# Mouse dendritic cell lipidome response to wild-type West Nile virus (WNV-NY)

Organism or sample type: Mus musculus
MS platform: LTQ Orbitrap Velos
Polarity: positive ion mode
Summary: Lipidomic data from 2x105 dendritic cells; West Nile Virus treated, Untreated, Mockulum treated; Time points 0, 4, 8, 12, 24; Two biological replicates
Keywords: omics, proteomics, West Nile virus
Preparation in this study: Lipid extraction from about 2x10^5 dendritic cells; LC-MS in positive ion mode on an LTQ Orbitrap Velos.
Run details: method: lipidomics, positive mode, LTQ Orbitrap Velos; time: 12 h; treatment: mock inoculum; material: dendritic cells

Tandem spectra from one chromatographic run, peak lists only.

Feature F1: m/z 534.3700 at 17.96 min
433.2441: 999 / 377.1805: 686 / 376.1776: 659 / 489.3062: 556 / 432.2392: 390 / 375.1719: 114 / 488.3111: 71 / 97.9522: 42 / 262.8347: 38 / 129.8864: 37 / 336.0652: 36 / 117.9836: 36 / 108.8612: 35 / 159.0124: 35 / 300.1913: 35 / 475.3962: 35 / 94.9225: 30 / 97.9482: 27

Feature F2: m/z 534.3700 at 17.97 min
488.3273: 999 / 489.3094: 591 / 432.2228: 209 / 487.3699: 119 / 433.2126: 108 / 431.2347: 57 / 376.2278: 10

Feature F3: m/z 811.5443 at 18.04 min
375.1748: 999 / 319.1118: 200 / 431.2378: 166 / 184.0755: 18 / 290.2145: 17 / 263.0487: 15 / 487.2978: 11

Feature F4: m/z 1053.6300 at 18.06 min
1036.6553: 999 / 995.5793: 639 / 545.5378: 397 / 997.5759: 358 / 509.3757: 271 / 683.3600: 239 / 684.3509: 207 / 769.5352: 201 / 701.5420: 184 / 554.5420: 159 / 482.3095: 138 / 551.5713: 107 / 981.5641: 74 / 567.2996: 72 / 495.7142: 45

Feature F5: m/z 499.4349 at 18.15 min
443.3735: 999 / 481.4167: 765 / 425.6587: 168 / 441.3105: 166 / 299.3507: 159 / 314.3848: 157 / 490.5720: 145 / 491.5272: 143 / 464.3755: 124 / 444.2245: 106 / 482.3899: 95 / 426.3346: 91 / 419.4677: 83 / 439.3472: 77 / 456.2126: 72 / 483.3745: 71 / 431.4613: 70 / 409.4542: 69 / 472.1297: 66 / 285.2735: 59 / 106.0589: 56 / 382.4651: 54

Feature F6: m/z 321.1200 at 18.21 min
321.1176: 999 / 265.0545: 893 / 264.0522: 344 / 263.0494: 40

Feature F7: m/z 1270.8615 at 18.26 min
1214.8982: 999 / 783.7112: 451 / 1252.7905: 293 / 784.6592: 149 / 742.0761: 145 / 1213.6342: 137 / 728.7712: 127 / 1215.5071: 108 / 923.5320: 50 / 786.0057: 49

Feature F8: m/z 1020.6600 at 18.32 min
534.3572: 999 / 964.5067: 988 / 532.3586: 603 / 533.4025: 505 / 531.4027: 447 / 992.2576: 424 / 1003.1884: 318 / 996.3911: 236 / 485.3363: 187 / 478.5074: 149 / 985.8530: 144 / 1002.5809: 140 / 965.5938: 117

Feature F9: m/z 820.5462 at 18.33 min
375.1750: 999 / 431.2380: 574 / 280.2663: 147 / 487.3012: 140 / 263.2391: 73 / 319.1119: 65 / 245.2285: 34 / 316.2436: 22

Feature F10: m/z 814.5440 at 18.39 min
488.4877: 999 / 490.4682: 663 / 629.7638: 615 / 489.3557: 552 / 487.2962: 526 / 291.1810: 376 / 309.3052: 338 / 796.6687: 324 / 587.4352: 319 / 327.2063: 303 / 797.7379: 300 / 716.2712: 283 / 326.3709: 282 / 619.9695: 255 / 427.4658: 227 / 714.8358: 203 / 796.0143: 202 / 758.6998: 202 / 685.2939: 183 / 185.0217: 179 / 410.3123: 175 / 608.4374: 172

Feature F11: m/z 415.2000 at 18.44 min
359.2200: 999 / 397.3925: 412 / 369.2805: 112 / 341.1733: 106 / 398.4355: 91 / 343.3230: 66 / 401.3221: 53 / 285.2836: 49 / 303.1934: 49 / 335.2183: 46 / 373.2051: 39 / 333.2903: 36 / 171.1033: 28 / 406.4393: 28 / 209.0948: 27 / 385.4420: 25 / 277.2114: 24 / 361.3546: 22 / 109.1024: 21 / 112.9067: 21 / 241.0835: 19 / 301.3019: 18

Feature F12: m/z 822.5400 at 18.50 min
375.1750: 999 / 431.2374: 545 / 376.1779: 186 / 280.2653: 146 / 487.3009: 118 / 432.2417: 107 / 377.1797: 76 / 319.1108: 69 / 433.2445: 65 / 263.2381: 48 / 245.2282: 30 / 341.4245: 23 / 488.3008: 23 / 489.2904: 22 / 149.1311: 22 / 535.3972: 21 / 204.9198: 21 / 781.0967: 20 / 798.3397: 20 / 90.0574: 19 / 348.6922: 19 / 282.8878: 19

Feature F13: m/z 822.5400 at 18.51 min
487.3021: 999 / 336.2348: 917 / 280.2361: 487 / 431.2451: 357 / 488.3210: 243 / 335.2634: 242 / 375.1398: 208 / 489.3331: 158 / 334.2408: 151 / 263.2486: 139 / 245.1542: 100 / 281.3129: 89 / 318.1943: 83 / 376.2861: 49 / 432.2553: 44 / 433.2590: 43 / 337.0294: 30 / 805.4084: 23 / 316.3689: 20 / 377.2039: 19 / 551.6394: 16 / 175.1771: 11

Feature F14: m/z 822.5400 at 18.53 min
487.4098: 999 / 336.2099: 900 / 280.2306: 443 / 431.2184: 280 / 335.2447: 200 / 375.1747: 179 / 334.2421: 169 / 489.3559: 169 / 488.3227: 146 / 263.2722: 113 / 281.2565: 87 / 245.2035: 76 / 432.3242: 74 / 318.3260: 72 / 486.7096: 66 / 804.8075: 44 / 298.2800: 33 / 317.2446: 33 / 376.1000: 27 / 805.9554: 24 / 433.3704: 22 / 282.3348: 22

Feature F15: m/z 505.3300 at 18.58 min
376.1781: 999 / 432.2408: 911 / 375.1742: 424 / 488.3049: 353 / 431.2401: 128 / 320.1151: 49 / 334.9664: 34 / 452.8983: 32 / 181.9740: 30 / 420.0996: 29 / 240.9128: 28 / 227.0433: 27 / 344.0498: 27 / 174.9825: 27

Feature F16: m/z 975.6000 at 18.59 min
488.3010: 999 / 489.3067: 493 / 375.1454: 480 / 487.3519: 479 / 432.2392: 463 / 376.1476: 425 / 431.2201: 318 / 377.1617: 200 / 433.2661: 185 / 319.0246: 96 / 320.1175: 61 / 486.7008: 55 / 263.0671: 42 / 264.0396: 23 / 490.4121: 15 / 321.2312: 13

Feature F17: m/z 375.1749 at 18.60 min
319.1120: 999 / 375.1751: 680 / 263.0491: 405

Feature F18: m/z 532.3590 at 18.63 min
375.1749: 999 / 431.2376: 551 / 487.3004: 132 / 319.1111: 78 / 532.3598: 12

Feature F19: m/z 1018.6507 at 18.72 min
532.3223: 999 / 531.3168: 941 / 765.6014: 31 / 990.9326: 30 / 473.3573: 25 / 724.6022: 22 / 533.1235: 15 / 963.6066: 14 / 965.7993: 12 / 834.2101: 11

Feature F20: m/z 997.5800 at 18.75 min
510.2896: 999 / 511.2955: 602 / 509.3416: 538 / 941.6044: 14 / 975.9806: 12

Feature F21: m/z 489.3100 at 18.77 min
433.2374: 999 / 432.2592: 288 / 377.1887: 104 / 376.1915: 69 / 431.3091: 19 / 375.2105: 14 / 433.9655: 10

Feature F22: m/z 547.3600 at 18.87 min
487.2834: 999 / 488.3293: 267 / 538.8325: 84 / 432.3781: 42 / 431.3028: 32 / 529.5078: 28 / 531.0964: 22 / 530.4749: 19 / 491.3155: 13 / 311.1703: 13 / 505.2206: 11 / 515.1203: 11 / 517.3060: 11

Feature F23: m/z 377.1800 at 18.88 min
321.1176: 999 / 377.1807: 682 / 320.1151: 411 / 265.0544: 382 / 264.0522: 297 / 263.0490: 86 / 319.1109: 47 / 375.1572: 10

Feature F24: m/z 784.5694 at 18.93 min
298.2609: 999 / 728.5289: 447 / 766.5699: 311 / 487.2876: 109 / 281.3185: 63 / 765.6921: 40 / 263.2357: 33 / 245.1988: 26 / 280.2394: 24 / 299.0573: 11 / 767.4391: 10

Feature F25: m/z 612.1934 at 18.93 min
279.1166: 999 / 539.1037: 573 / 595.1666: 447 / 223.0536: 413 / 335.1797: 313 / 271.2075: 235 / 215.1446: 147 / 483.0407: 134 / 565.1562: 118 / 407.0083: 73 / 260.9938: 53 / 213.1647: 48 / 193.0425: 38 / 159.0815: 37 / 163.0169: 37 / 375.1600: 34 / 243.1765: 33 / 147.1183: 31 / 197.1341: 20 / 327.0446: 19 / 147.0219: 16 / 205.0430: 13

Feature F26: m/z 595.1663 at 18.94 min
539.1330: 999 / 565.1779: 615 / 335.1809: 397 / 483.0559: 178 / 279.1153: 145 / 509.1411: 116 / 389.0068: 100 / 271.2057: 97 / 407.0392: 81 / 595.1663: 61 / 223.0215: 49 / 215.1030: 47 / 243.1617: 23 / 159.1011: 18 / 213.0904: 17 / 453.1440: 16 / 445.2629: 13 / 540.1048: 12 / 359.0403: 12

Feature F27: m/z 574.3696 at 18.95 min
375.1744: 999 / 431.2344: 193 / 319.1109: 180 / 565.6462: 23 / 302.2932: 22 / 310.1270: 21 / 241.9456: 21 / 166.0570: 20 / 196.8309: 20 / 105.0070: 19 / 334.7546: 19 / 438.8371: 19 / 122.0697: 18 / 370.1148: 18 / 442.1964: 18 / 148.9408: 18 / 436.7838: 18 / 142.9034: 18 / 108.9764: 18

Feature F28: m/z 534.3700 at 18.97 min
433.2439: 999 / 377.1808: 689 / 376.1777: 540 / 489.3067: 482 / 432.2408: 377 / 375.1774: 114 / 110.9294: 41 / 290.0992: 39 / 376.8446: 38 / 343.8201: 37 / 99.1107: 36 / 154.9534: 34 / 507.5608: 32 / 338.6651: 31

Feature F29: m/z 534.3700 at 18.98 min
488.3443: 999 / 489.3243: 639 / 432.2477: 223 / 487.4080: 125 / 433.2799: 119 / 431.2446: 58 / 376.2076: 13

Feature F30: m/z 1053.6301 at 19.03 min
1036.7178: 999 / 509.3241: 992 / 995.6332: 538 / 981.4408: 378 / 621.6072: 291 / 1035.7490: 240 / 622.3333: 198 / 526.2690: 194 / 997.6027: 183 / 999.6797: 178 / 350.7203: 167 / 551.2411: 144 / 878.3474: 140 / 845.1895: 129 / 637.5726: 124 / 603.6296: 112 / 567.3036: 104 / 994.1278: 93 / 586.5015: 76

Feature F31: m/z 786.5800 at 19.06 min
184.0748: 999 / 375.1713: 147 / 338.1267: 136 / 282.2833: 108 / 731.2253: 94 / 337.1211: 84 / 302.8398: 64 / 300.1438: 58 / 205.8066: 53 / 339.1274: 52 / 362.3824: 50 / 90.9586: 50 / 290.0426: 43

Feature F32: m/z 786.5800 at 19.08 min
730.5447: 999 / 299.1801: 905 / 298.2571: 581 / 768.6528: 486 / 282.2921: 467 / 300.3121: 389 / 488.3760: 189 / 729.6299: 157 / 487.3790: 153 / 489.3119: 92 / 731.3049: 79 / 767.9252: 77 / 184.0933: 76 / 769.4956: 62 / 265.2990: 43 / 263.2204: 41 / 280.2942: 35 / 281.3411: 35 / 431.3278: 28 / 247.2792: 25 / 264.1783: 25 / 432.3183: 24

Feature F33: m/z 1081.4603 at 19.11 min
487.2981: 999 / 375.1461: 532 / 431.3119: 355 / 595.3054: 195 / 263.0880: 113 / 319.1328: 85 / 1036.5476: 44 / 432.0179: 17 / 1035.7394: 14 / 488.0536: 13 / 1063.5485: 12 / 375.9713: 10

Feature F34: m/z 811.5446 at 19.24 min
325.2156: 999 / 487.2927: 300 / 290.2213: 255 / 794.6702: 240 / 262.2658: 94 / 294.2162: 77 / 431.3485: 68 / 793.5181: 35 / 375.2894: 35 / 277.1701: 33 / 307.2798: 23 / 537.4769: 20 / 326.2450: 18 / 750.5704: 16 / 323.9976: 15 / 776.5940: 15 / 184.0803: 14 / 289.2430: 14 / 272.0837: 12

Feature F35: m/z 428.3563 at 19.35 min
318.9154: 999 / 341.0169: 982 / 372.3336: 897 / 299.1934: 709 / 355.0594: 516 / 411.3051: 384 / 410.3494: 358 / 371.2926: 275 / 383.3942: 146 / 242.9696: 120 / 365.2757: 115 / 370.2361: 114 / 373.2415: 107 / 382.3730: 99 / 400.2990: 96 / 341.8371: 86 / 351.2955: 70 / 352.2694: 67 / 397.7029: 63 / 357.1491: 63 / 369.3741: 62 / 392.4586: 52

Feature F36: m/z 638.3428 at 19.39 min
582.3055: 999 / 621.3581: 199 / 581.2938: 163 / 583.2496: 77 / 526.2134: 49 / 496.3044: 36 / 620.3828: 32 / 451.1153: 19 / 525.3463: 12 / 623.3168: 12 / 593.5961: 10

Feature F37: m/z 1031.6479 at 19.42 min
975.5072: 999 / 976.5559: 136 / 545.1938: 117 / 837.6294: 93 / 918.6552: 79 / 978.6158: 65 / 999.7871: 59 / 919.6136: 56 / 367.9523: 53 / 637.9572: 50 / 544.4760: 43 / 956.5867: 40 / 523.1528: 39 / 1014.9181: 38 / 601.2468: 34 / 974.3990: 24 / 734.3146: 22 / 1013.8606: 22 / 664.5212: 19 / 509.5930: 19 / 565.3361: 17 / 973.5327: 14

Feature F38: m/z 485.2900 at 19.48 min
485.2864: 999 / 429.1885: 124 / 467.2498: 27 / 468.2878: 15 / 373.2549: 7 / 359.1960: 6 / 405.2364: 5

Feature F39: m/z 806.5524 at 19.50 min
320.2573: 999 / 184.0743: 798 / 509.2821: 440 / 588.3460: 303 / 370.1765: 227 / 359.1270: 195 / 619.6080: 182 / 376.1612: 175 / 497.0648: 167 / 260.7794: 158 / 103.0376: 157 / 536.0641: 156 / 696.6804: 146 / 206.0722: 139 / 165.9299: 133 / 235.8012: 133 / 501.6057: 133 / 93.9426: 131 / 112.8670: 130 / 351.0297: 128 / 212.0199: 127 / 184.1750: 124

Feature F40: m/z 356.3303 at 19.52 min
320.2581: 999 / 286.0122: 795 / 285.0120: 287 / 268.0009: 74 / 300.1758: 33 / 340.0443: 31 / 266.9970: 24 / 262.2283: 24 / 210.8399: 21 / 302.9748: 21 / 123.8312: 19 / 146.0548: 18

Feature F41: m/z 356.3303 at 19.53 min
320.2456: 999 / 267.9419: 203 / 267.0187: 100 / 269.0264: 91 / 338.3278: 90 / 339.2827: 79 / 300.1486: 46 / 282.2733: 43 / 266.0755: 38 / 296.2098: 34 / 314.2919: 29 / 264.2986: 24 / 326.1608: 23 / 340.0793: 22 / 311.2430: 18 / 284.0880: 11 / 180.0933: 11

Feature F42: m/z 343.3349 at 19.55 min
249.0157: 999 / 233.0374: 509 / 267.0258: 434 / 326.2507: 376 / 325.0443: 322 / 160.0862: 179 / 108.9044: 153

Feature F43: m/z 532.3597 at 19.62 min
431.2377: 999 / 375.1748: 919 / 487.3006: 429 / 532.3596: 86 / 319.1119: 30

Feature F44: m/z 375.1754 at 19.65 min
319.1119: 999 / 375.1750: 672 / 263.0491: 428

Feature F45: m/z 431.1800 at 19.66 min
375.1373: 999 / 335.1406: 176 / 271.1681: 66 / 319.0147: 44 / 279.0821: 36 / 241.1747: 25 / 215.1023: 24 / 243.0856: 16 / 375.9597: 13 / 353.2411: 13

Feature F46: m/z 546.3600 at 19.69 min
529.3604: 999 / 487.2144: 248 / 528.6788: 148 / 483.4301: 55 / 530.4233: 29 / 474.8740: 25 / 335.2669: 17 / 501.4020: 17 / 287.2419: 16 / 484.0552: 15 / 540.9781: 14 / 431.1815: 13 / 465.5227: 13 / 403.3305: 12 / 147.1083: 11

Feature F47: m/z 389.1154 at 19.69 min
371.2581: 999 / 333.1394: 912 / 97.8608: 737 / 131.8950: 670 / 237.1095: 633

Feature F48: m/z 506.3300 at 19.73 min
377.1806: 999 / 433.2437: 819 / 376.1783: 610 / 229.0040: 284 / 489.3070: 247 / 432.2413: 231 / 163.0526: 202 / 450.1916: 186 / 394.1303: 181 / 183.0427: 142 / 435.1745: 117 / 417.1625: 86 / 194.0585: 64 / 393.1272: 62 / 320.1140: 55 / 321.1158: 53 / 354.2032: 52 / 165.0337: 44 / 164.0578: 43 / 115.9226: 39 / 375.1788: 38 / 192.1734: 36

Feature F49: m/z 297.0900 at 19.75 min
281.0269: 999 / 279.1918: 411 / 280.2635: 121 / 225.1203: 121 / 261.1839: 59 / 278.2723: 31 / 241.1494: 21 / 243.1587: 20 / 207.1701: 20 / 169.1647: 18 / 189.2180: 18 / 262.2585: 14 / 269.2069: 12

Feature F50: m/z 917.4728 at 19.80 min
431.2393: 999 / 885.7545: 103 / 511.2958: 94 / 665.4485: 93 / 689.4980: 91 / 531.4935: 86 / 900.4554: 80 / 723.3868: 70 / 699.5736: 65 / 432.1494: 63 / 622.5800: 63 / 643.7140: 57 / 902.6807: 54 / 705.4767: 52 / 664.7803: 47 / 899.2623: 44 / 311.3434: 43 / 861.5593: 40 / 862.3965: 33 / 711.3832: 33 / 647.5265: 29 / 756.2568: 24

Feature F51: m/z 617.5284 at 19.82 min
320.2488: 999 / 600.1407: 901 / 585.3677: 597 / 559.5256: 543 / 573.4629: 247 / 586.3348: 227 / 491.3671: 200 / 529.4869: 188 / 532.5872: 187 / 545.4161: 175 / 601.0275: 175 / 131.1102: 164 / 530.2752: 161 / 582.7365: 135 / 459.4007: 134 / 463.3532: 132 / 451.2475: 128 / 520.4250: 122 / 335.3867: 118 / 557.6240: 111 / 504.2805: 111 / 593.0263: 110

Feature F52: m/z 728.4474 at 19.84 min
710.4381: 999 / 711.4497: 394 / 669.6959: 327 / 683.3507: 273 / 720.0525: 188 / 670.5695: 178 / 489.3389: 154 / 696.3770: 152 / 719.2695: 145 / 503.7018: 106 / 449.7135: 104 / 651.7418: 96 / 233.0387: 95 / 685.4053: 92 / 701.5532: 92 / 546.2452: 88 / 487.4008: 86 / 682.5371: 84 / 545.6143: 72 / 697.1628: 67 / 693.3912: 64 / 550.3716: 63

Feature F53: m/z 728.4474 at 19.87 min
711.3792: 999 / 670.5305: 791 / 710.4972: 419 / 652.5747: 341 / 242.2637: 296 / 668.5754: 267 / 675.0404: 267 / 488.4043: 244 / 696.4419: 231 / 591.4424: 219 / 719.6713: 213 / 292.1860: 205 / 463.7045: 202 / 487.4218: 196 / 700.4280: 190 / 639.9669: 187 / 390.2990: 186 / 566.0197: 166 / 683.4105: 157 / 684.4227: 155 / 665.3942: 150 / 693.5968: 149

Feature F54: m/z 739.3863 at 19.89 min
488.4344: 999 / 721.3613: 793 / 545.3931: 560 / 487.3284: 557 / 722.4695: 555 / 679.1869: 521 / 695.1708: 358 / 432.4589: 336 / 717.0200: 308 / 637.5693: 306 / 605.3918: 254 / 593.4174: 249 / 704.6888: 212 / 403.7202: 210 / 431.4032: 210 / 654.1910: 202 / 704.0013: 179 / 466.5178: 168 / 709.4371: 167 / 430.3422: 165 / 659.4374: 162 / 683.3522: 158

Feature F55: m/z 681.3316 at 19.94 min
194.9974: 999 / 664.5026: 370 / 539.2483: 169 / 672.8063: 58 / 663.4324: 55 / 625.3015: 37 / 622.3994: 30 / 531.5637: 26 / 661.8616: 25 / 644.0885: 25 / 298.2010: 22 / 581.3473: 22 / 639.5185: 21 / 431.3941: 18 / 637.4971: 18 / 334.0050: 16 / 623.3666: 16 / 228.1385: 15 / 606.2175: 14 / 407.4293: 13 / 647.3539: 13 / 554.4048: 13

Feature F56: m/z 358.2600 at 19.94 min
358.2611: 999 / 341.2682: 800 / 288.0081: 653 / 320.2585: 639 / 294.2760: 432 / 141.9166: 374

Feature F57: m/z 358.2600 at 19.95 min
309.2369: 999 / 340.3345: 687 / 313.1351: 639 / 341.2861: 566 / 320.3649: 320 / 191.2059: 253 / 287.2110: 121 / 322.3784: 112 / 327.2274: 82 / 274.2960: 81 / 308.2048: 78 / 284.3475: 75 / 265.2556: 73 / 348.6927: 73 / 316.9946: 68 / 295.2740: 59 / 220.2385: 56 / 282.1512: 45 / 228.9705: 45 / 210.2365: 44 / 302.3673: 41 / 328.1982: 41

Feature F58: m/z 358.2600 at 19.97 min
309.2380: 999 / 340.2862: 525 / 341.2960: 374 / 320.3296: 198 / 266.2798: 191 / 191.0820: 183 / 313.3729: 100 / 312.7177: 97 / 330.1956: 96 / 308.0227: 93 / 284.2819: 60 / 261.1096: 55 / 248.2267: 55 / 322.3048: 51 / 303.2937: 48 / 180.1920: 47 / 220.0701: 44 / 192.1992: 40 / 246.0023: 36 / 182.1667: 34 / 256.2820: 32 / 201.1813: 31

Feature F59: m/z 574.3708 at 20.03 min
487.3103: 999 / 529.4607: 339 / 557.4407: 220 / 433.2387: 208 / 516.3530: 115 / 518.3611: 111 / 502.3322: 110 / 556.4156: 91 / 431.2989: 89 / 142.1574: 66 / 511.4082: 65 / 377.1646: 64 / 489.4215: 50 / 448.0368: 34 / 403.3728: 32 / 444.4616: 31 / 515.2358: 29 / 534.9854: 29 / 521.6135: 26 / 539.3423: 23 / 368.0875: 21 / 292.2632: 20

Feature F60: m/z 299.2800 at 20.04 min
281.2423: 999 / 282.2020: 249 / 264.2179: 202 / 246.2130: 54 / 280.3089: 50 / 263.2993: 13
